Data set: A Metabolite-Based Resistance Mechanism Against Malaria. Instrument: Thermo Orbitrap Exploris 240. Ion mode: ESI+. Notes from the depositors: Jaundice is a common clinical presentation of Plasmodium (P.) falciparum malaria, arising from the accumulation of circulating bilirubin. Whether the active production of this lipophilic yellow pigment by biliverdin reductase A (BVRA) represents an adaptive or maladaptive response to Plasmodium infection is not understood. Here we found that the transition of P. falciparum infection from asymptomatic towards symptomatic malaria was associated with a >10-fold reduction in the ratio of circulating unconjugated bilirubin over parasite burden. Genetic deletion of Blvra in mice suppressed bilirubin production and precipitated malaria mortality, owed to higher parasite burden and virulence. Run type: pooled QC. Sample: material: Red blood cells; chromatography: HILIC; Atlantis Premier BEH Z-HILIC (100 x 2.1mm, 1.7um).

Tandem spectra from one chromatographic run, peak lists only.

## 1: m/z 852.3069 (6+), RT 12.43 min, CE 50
moz=844.3550 | height=73; moz=939.7518 | height=67; moz=4350.5044 | height=100

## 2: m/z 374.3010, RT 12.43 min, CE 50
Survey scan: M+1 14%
moz=57.5487 | height=100; moz=68.7906 | height=83; moz=92.5084 | height=84; moz=93.3976 | height=78; moz=152.2729 | height=89; moz=205.2938 | height=81; moz=267.9774 | height=96

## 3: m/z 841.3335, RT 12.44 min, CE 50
moz=808.8652 | height=100

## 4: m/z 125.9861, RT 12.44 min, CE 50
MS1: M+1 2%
moz=40.5303 | height=30; moz=45.9618 | height=36; moz=84.9600 | height=38; moz=108.0447 | height=100

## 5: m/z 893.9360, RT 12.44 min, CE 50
moz=110.0717 | height=100; moz=326.8846 | height=32; moz=332.8449 | height=30; moz=701.7825 | height=32; moz=871.0302 | height=28

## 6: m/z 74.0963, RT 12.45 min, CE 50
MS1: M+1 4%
moz=46.0650 | height=10; moz=74.0964 | height=100

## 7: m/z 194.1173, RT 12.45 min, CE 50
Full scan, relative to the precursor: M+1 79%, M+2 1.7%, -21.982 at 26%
moz=58.0652 | height=38; moz=107.0492 | height=28; moz=132.9472 | height=11; moz=135.0439 | height=100; moz=194.1166 | height=64

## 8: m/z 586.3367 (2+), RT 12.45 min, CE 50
moz=129.5325 | height=98; moz=159.5945 | height=90; moz=409.5086 | height=86; moz=612.6517 | height=100; moz=807.9675 | height=99

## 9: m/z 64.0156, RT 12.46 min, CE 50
moz=49.9374 | height=95; moz=50.9744 | height=100

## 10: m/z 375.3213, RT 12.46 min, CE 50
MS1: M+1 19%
moz=80.1327 | height=94; moz=114.2137 | height=90; moz=151.4118 | height=100; moz=170.9715 | height=99; moz=275.6352 | height=89

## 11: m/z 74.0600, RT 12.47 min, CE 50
moz=46.0651 | height=100; moz=74.0598 | height=6

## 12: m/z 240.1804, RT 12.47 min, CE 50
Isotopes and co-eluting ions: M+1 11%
moz=50.4195 | height=100; moz=144.4315 | height=91

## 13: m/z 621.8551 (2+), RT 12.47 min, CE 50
moz=130.0018 | height=73; moz=176.7667 | height=73; moz=232.6978 | height=69; moz=241.5566 | height=71; moz=250.8058 | height=76; moz=521.5002 | height=100; moz=759.1418 | height=74

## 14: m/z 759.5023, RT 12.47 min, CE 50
moz=84.0805 | height=58; moz=86.0962 | height=54; moz=110.0711 | height=100; moz=135.0641 | height=50; moz=144.8660 | height=47; moz=203.2122 | height=49; moz=625.3912 | height=63

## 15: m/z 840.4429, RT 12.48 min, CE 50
moz=110.0709 | height=100; moz=120.0813 | height=20; moz=129.1021 | height=33; moz=398.7548 | height=17

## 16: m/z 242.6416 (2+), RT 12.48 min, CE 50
moz=58.0650 | height=72; moz=67.0540 | height=20; moz=74.0238 | height=11; moz=84.0806 | height=100; moz=88.0392 | height=75; moz=98.0782 | height=14; moz=128.1067 | height=14; moz=134.0446 | height=28; moz=153.6123 | height=26; moz=185.1283 | height=29; moz=195.1493 | height=10; moz=197.6441 | height=13; moz=240.1705 | height=52; moz=242.6420 | height=41; moz=306.2177 | height=35; moz=334.2125 | height=9; moz=351.2372 | height=18; moz=369.2498 | height=17

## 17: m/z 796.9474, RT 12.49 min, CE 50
moz=683.1923 | height=100

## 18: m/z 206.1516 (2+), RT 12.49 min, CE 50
moz=58.0652 | height=25; moz=60.0808 | height=16; moz=70.0654 | height=18; moz=84.0808 | height=40; moz=94.2045 | height=13; moz=95.1801 | height=13; moz=201.3062 | height=14; moz=206.1513 | height=100

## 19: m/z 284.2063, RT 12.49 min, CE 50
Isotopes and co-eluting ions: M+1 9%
moz=51.6055 | height=89; moz=74.5158 | height=84; moz=76.6227 | height=77; moz=89.8194 | height=92; moz=97.3684 | height=82; moz=130.2012 | height=100; moz=140.3369 | height=96; moz=220.6673 | height=90

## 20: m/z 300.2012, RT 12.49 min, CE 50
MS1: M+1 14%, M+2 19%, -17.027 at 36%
moz=58.9137 | height=88; moz=140.1695 | height=100; moz=236.9449 | height=99; moz=292.9929 | height=91

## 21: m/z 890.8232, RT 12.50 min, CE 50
moz=678.3693 | height=100

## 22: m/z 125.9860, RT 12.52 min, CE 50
moz=72.0997 | height=43; moz=84.9598 | height=88; moz=108.0445 | height=100

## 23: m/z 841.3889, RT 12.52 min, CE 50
moz=463.3234 | height=100; moz=626.2347 | height=90

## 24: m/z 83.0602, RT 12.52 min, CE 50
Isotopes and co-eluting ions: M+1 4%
moz=42.0338 | height=100; moz=83.0602 | height=28

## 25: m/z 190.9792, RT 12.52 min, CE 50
moz=49.8969 | height=91; moz=68.8920 | height=84; moz=88.5205 | height=85; moz=184.3588 | height=100

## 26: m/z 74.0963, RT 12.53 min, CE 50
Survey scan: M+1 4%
moz=46.0651 | height=11; moz=74.0964 | height=100

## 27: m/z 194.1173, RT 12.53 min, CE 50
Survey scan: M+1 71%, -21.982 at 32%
moz=58.0652 | height=27; moz=94.8623 | height=9; moz=107.0495 | height=25; moz=135.0440 | height=100; moz=194.1175 | height=76

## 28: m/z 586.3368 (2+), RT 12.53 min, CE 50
moz=125.8923 | height=79; moz=167.1783 | height=92; moz=257.9119 | height=95; moz=307.4349 | height=76; moz=375.9074 | height=85; moz=702.5157 | height=81; moz=1137.7081 | height=100

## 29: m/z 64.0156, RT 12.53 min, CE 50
moz=42.7113 | height=100; moz=48.2599 | height=91; moz=52.1259 | height=95

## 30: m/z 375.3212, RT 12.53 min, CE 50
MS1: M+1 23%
moz=60.7853 | height=100; moz=80.3935 | height=94; moz=90.4058 | height=96; moz=106.0692 | height=96; moz=108.9703 | height=96; moz=118.7870 | height=93

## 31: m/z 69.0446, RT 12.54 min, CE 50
moz=42.9595 | height=15; moz=48.2269 | height=11; moz=69.0447 | height=100

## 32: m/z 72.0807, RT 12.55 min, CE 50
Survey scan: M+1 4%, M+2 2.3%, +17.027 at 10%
moz=55.0543 | height=21; moz=72.0807 | height=100

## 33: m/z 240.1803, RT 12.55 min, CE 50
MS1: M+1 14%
moz=124.9411 | height=96; moz=146.8765 | height=100

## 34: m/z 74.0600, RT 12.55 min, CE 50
moz=46.0651 | height=100; moz=74.0599 | height=6

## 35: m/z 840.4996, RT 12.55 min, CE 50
moz=88.3527 | height=16; moz=89.5185 | height=16; moz=92.2024 | height=15; moz=110.0711 | height=100; moz=120.0815 | height=21; moz=147.7701 | height=18; moz=826.7960 | height=17

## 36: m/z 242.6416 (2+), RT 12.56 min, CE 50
moz=58.0651 | height=74; moz=67.0545 | height=16; moz=67.8982 | height=14; moz=70.0288 | height=14; moz=75.9143 | height=14; moz=84.0806 | height=100; moz=88.0395 | height=63; moz=128.1074 | height=16; moz=129.6496 | height=15; moz=240.1715 | height=47; moz=306.2180 | height=42; moz=351.2389 | height=26; moz=435.8203 | height=16

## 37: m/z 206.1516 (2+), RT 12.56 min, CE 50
moz=58.0652 | height=57; moz=59.9021 | height=18; moz=63.4970 | height=20; moz=84.0808 | height=44; moz=101.3447 | height=20; moz=111.4938 | height=20; moz=198.8099 | height=19; moz=206.1524 | height=100; moz=207.9285 | height=18; moz=241.1546 | height=32; moz=286.9106 | height=21; moz=307.5530 | height=22

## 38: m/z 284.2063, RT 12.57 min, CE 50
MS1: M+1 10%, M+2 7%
moz=51.3416 | height=98; moz=75.6228 | height=90; moz=94.0982 | height=100; moz=180.0814 | height=96

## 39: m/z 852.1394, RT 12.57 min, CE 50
moz=110.0715 | height=100; moz=156.2884 | height=31; moz=170.0948 | height=32; moz=175.4553 | height=31; moz=185.4455 | height=28; moz=222.4801 | height=27

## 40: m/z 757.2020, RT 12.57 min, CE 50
moz=83.0602 | height=40; moz=84.0809 | height=83; moz=86.0963 | height=45; moz=110.0712 | height=100; moz=193.2429 | height=34; moz=423.2747 | height=31; moz=534.5212 | height=36

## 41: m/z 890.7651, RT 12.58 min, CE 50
moz=767.4547 | height=100

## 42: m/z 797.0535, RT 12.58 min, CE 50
moz=805.6688 | height=100; moz=1109.6497 | height=78; moz=2818.5730 | height=85

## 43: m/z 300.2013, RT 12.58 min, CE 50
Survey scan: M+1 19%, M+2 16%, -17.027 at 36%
moz=61.2350 | height=89; moz=98.2824 | height=100; moz=128.0722 | height=95

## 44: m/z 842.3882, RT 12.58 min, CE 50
moz=110.0712 | height=100; moz=120.0814 | height=22; moz=565.2474 | height=22; moz=823.0966 | height=19

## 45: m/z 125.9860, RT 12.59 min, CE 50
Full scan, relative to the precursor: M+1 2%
moz=80.0496 | height=30; moz=84.9597 | height=32; moz=108.0446 | height=100

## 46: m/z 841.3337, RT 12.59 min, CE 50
moz=442.5993 | height=96; moz=654.3702 | height=100

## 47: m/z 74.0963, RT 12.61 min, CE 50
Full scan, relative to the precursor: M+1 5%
moz=46.0651 | height=11; moz=74.0964 | height=100

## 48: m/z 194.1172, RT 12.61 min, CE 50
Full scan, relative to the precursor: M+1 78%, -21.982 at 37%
moz=58.0653 | height=23; moz=107.0496 | height=29; moz=135.0439 | height=100; moz=194.1177 | height=57

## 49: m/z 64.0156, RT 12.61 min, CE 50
moz=53.4562 | height=83; moz=55.7928 | height=100; moz=58.2757 | height=80; moz=60.0498 | height=80

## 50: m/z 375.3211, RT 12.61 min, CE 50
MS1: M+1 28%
moz=83.0337 | height=89; moz=85.9386 | height=82; moz=106.1469 | height=93; moz=108.0971 | height=83; moz=117.8460 | height=89; moz=134.0319 | height=82; moz=162.0015 | height=90; moz=206.9912 | height=85; moz=231.9497 | height=86; moz=264.8659 | height=100; moz=271.0638 | height=84; moz=276.1358 | height=91; moz=325.0136 | height=95; moz=369.2723 | height=83; moz=369.3895 | height=97; moz=371.9077 | height=94; moz=372.7710 | height=82; moz=373.0741 | height=84

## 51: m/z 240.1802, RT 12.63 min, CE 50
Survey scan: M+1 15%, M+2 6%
moz=57.1545 | height=83; moz=63.3738 | height=78; moz=83.2312 | height=99; moz=116.4201 | height=100; moz=160.7507 | height=88

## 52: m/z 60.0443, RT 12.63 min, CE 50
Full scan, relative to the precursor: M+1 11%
moz=42.0338 | height=2; moz=43.0178 | height=36; moz=60.0443 | height=100

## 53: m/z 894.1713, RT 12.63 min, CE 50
moz=110.0714 | height=100; moz=120.0808 | height=38; moz=382.2019 | height=31; moz=470.0849 | height=28; moz=597.3970 | height=26

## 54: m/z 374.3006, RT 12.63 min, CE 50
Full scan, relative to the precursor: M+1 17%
moz=57.8509 | height=96; moz=67.8477 | height=100; moz=70.4209 | height=76; moz=102.1000 | height=75; moz=282.1534 | height=76; moz=360.0712 | height=79

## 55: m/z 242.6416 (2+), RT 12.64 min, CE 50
moz=84.0806 | height=100; moz=85.9803 | height=60; moz=167.4612 | height=63; moz=240.1694 | height=71; moz=306.2133 | height=68; moz=352.3378 | height=60; moz=461.7217 | height=62

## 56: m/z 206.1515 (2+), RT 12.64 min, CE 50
moz=70.0653 | height=28; moz=81.7648 | height=20; moz=84.0808 | height=39; moz=113.9856 | height=16; moz=137.3750 | height=17; moz=155.0844 | height=16; moz=162.4296 | height=18; moz=206.1520 | height=100

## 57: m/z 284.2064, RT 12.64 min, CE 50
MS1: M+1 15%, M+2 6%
moz=116.6197 | height=100; moz=123.7714 | height=80; moz=193.3988 | height=86

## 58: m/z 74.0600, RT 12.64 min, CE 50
moz=46.0651 | height=100; moz=74.0600 | height=6

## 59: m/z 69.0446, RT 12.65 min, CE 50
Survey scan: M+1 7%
moz=40.7843 | height=12; moz=69.0447 | height=100

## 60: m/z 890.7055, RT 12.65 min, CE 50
moz=655.3707 | height=100

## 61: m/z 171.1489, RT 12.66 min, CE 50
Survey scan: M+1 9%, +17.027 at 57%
moz=46.0652 | height=80; moz=55.0541 | height=28; moz=72.0446 | height=100; moz=89.0709 | height=40; moz=125.0150 | height=27; moz=171.1517 | height=53

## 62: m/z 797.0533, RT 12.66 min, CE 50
moz=560.5629 | height=100

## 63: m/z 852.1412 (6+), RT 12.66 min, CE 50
moz=589.0055 | height=83; moz=2162.2524 | height=100

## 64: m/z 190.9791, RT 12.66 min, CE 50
moz=61.7221 | height=94; moz=71.4928 | height=81; moz=100.2835 | height=96; moz=101.9610 | height=90; moz=102.5046 | height=100

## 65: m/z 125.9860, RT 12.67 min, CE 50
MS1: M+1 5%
moz=76.1099 | height=44; moz=84.9597 | height=78; moz=108.0446 | height=100; moz=116.0015 | height=48

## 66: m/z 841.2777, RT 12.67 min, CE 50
moz=497.3459 | height=82; moz=681.4180 | height=100; moz=768.4408 | height=84

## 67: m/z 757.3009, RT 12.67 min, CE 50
moz=84.0806 | height=44; moz=86.0963 | height=43; moz=110.0711 | height=100; moz=120.0810 | height=45; moz=129.1019 | height=26

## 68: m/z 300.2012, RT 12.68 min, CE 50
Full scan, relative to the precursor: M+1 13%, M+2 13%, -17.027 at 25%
moz=50.1635 | height=91; moz=61.2603 | height=93; moz=69.3074 | height=94; moz=245.1443 | height=100

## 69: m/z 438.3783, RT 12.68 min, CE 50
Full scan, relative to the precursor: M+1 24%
moz=90.7056 | height=93; moz=92.9790 | height=87; moz=159.5980 | height=100; moz=179.5489 | height=89; moz=221.7457 | height=86; moz=253.4190 | height=82; moz=268.3624 | height=80; moz=285.9984 | height=94

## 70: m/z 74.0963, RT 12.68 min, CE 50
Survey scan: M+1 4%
moz=46.0650 | height=11; moz=74.0964 | height=100

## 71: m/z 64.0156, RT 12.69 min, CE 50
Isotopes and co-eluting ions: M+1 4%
moz=45.0795 | height=98; moz=60.8946 | height=100

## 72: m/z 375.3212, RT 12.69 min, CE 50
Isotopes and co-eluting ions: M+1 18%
moz=61.7280 | height=100; moz=81.9275 | height=91; moz=94.5884 | height=95; moz=95.7782 | height=96; moz=119.4771 | height=91; moz=266.3017 | height=97; moz=296.6631 | height=94

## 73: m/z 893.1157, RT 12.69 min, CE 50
moz=632.0671 | height=100

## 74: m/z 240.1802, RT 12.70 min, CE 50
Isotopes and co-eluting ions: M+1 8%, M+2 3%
moz=59.2150 | height=89; moz=228.4363 | height=100
